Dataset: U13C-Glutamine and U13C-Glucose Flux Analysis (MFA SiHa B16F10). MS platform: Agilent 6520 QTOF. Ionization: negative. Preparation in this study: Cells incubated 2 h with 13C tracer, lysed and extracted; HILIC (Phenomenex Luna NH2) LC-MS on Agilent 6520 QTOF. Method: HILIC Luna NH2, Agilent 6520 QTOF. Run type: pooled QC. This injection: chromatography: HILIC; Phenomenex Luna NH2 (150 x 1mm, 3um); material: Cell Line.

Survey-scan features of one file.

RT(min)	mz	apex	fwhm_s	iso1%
28.60	553.196	1.5e3	45	50
28.60	596.816	1.1e3	39	-
28.61	461.286	1.2e3	32	-
28.63	393.291	3.2e3	46	-
28.63	334.145	1.5e3	74	-
28.63	638.214	1.1e3	32	-
28.65	437.972	1.2e3	141	-
28.65	290.061	1.2e3	57	-
28.66	210.924	3.3e3	12	-
28.66	249.022	1.5e3	12	-
28.66	444.965	1.3e3	6	-
28.68	367.245	3.3e3	42	-
28.68	247.047	2.1e3	5	-
28.68	176.896	1.3e3	83	-
28.70	272.885	1.7e3	28	-
28.71	367.358	2.1e3	25	32
28.71	288.911	1.8e3	21	-
28.71	435.973	1.4e3	158	-
28.71	763.174	1.4e3	26	-
28.71	319.889	1.4e3	85	-
28.71	293.175	1.2e3	53	-
28.73	253.022	3.7e3	179	-
28.73	453.393	1.2e3	24	-
28.73	313.254	1.2e3	15	-
28.73	175.162	1.1e3	38	-
28.75	499.845	1.8e3	165	-
28.76	659.200	2.9e3	76	60
28.76	413.857	2.3e3	10	-
28.76	272.882	1.8e3	6	-
28.76	573.188	1.7e3	49	-
28.81	407.263	1.6e3	49	-
28.81	432.262	1.5e3	76	-
28.81	627.361	1.3e3	27	-
28.83	195.034	3.3e3	125	-
28.83	210.926	3.3e3	12	-
28.83	270.882	2.3e3	319	-
28.83	249.029	1.9e3	9	-
28.83	288.915	1.7e3	9	-
28.85	444.965	1.5e3	104	-
28.85	439.114	1.3e3	68	-
28.86	448.988	1.9e3	317	-
28.86	602.237	1.8e3	29	-
28.86	369.240	1.5e3	21	-
28.88	120.035	1.4e3	37	-
28.88	325.030	1.3e3	44	-
28.90	719.210	1.2e3	17	-
28.91	919.522	1.4e3	77	-
28.93	196.999	1.5e3	8	-
28.95	475.292	1.2e3	24	-
28.96	434.972	3.7e3	265	-
28.96	318.150	2.1e3	239	-
28.96	195.908	1.5e3	44	-
28.96	297.031	1.4e3	28	-
28.96	330.909	1.2e3	38	-
28.98	272.882	1.7e3	12	-
28.98	393.289	1.4e3	9	-
29.01	193.056	3.1e3	125	-
29.01	196.995	1.8e3	83	-
29.03	209.069	1.5e3	96	-
29.03	380.971	1.3e3	11	-
29.05	413.862	2.3e3	11	-
29.05	275.879	1.5e3	8	-
29.05	175.164	1.2e3	9	-
29.05	254.910	1.2e3	15	-
29.06	227.202	1.8e3	141	-
29.08	983.002	1.5e3	79	-
29.10	334.146	1.4e3	13	-
29.11	288.911	1.9e3	56	-
29.13	413.875	2.3e3	6	-
29.13	465.148	1.7e3	19	-
29.13	861.549	1.3e3	32	-
29.13	538.950	1.3e3	17	-
29.15	996.498	1.4e3	93	-
29.15	360.936	1.4e3	88	-
29.15	304.168	1.2e3	53	-
29.16	355.999	1.7e3	286	-
29.16	295.159	1.4e3	84	-
29.18	233.047	1.9e3	26	-
29.18	254.904	1.1e3	14	-
29.21	297.031	1.2e3	11	-
29.23	235.179	1.2e3	4	-
29.25	270.935	1.3e3	10	-
29.26	746.560	2.6e3	99	-
29.26	885.549	1.9e3	24	55
29.26	297.028	1.5e3	21	-
29.26	771.571	1.4e3	48	-
29.26	295.157	1.2e3	10	-
29.28	353.857	1.4e3	19	-
29.30	330.993	2.0e3	77	-
29.31	442.872	1.7e3	75	-
29.31	176.928	1.2e3	16	-
29.33	358.879	1.2e3	72	-
29.33	433.976	1.2e3	112	-
29.36	257.926	2.6e3	72	-
29.36	288.916	1.5e3	12	-
29.36	982.995	1.2e3	7	-
29.40	918.520	2.3e3	92	-
29.40	771.574	1.2e3	98	-
29.40	254.908	1.2e3	20	-
29.41	413.869	2.1e3	16	-
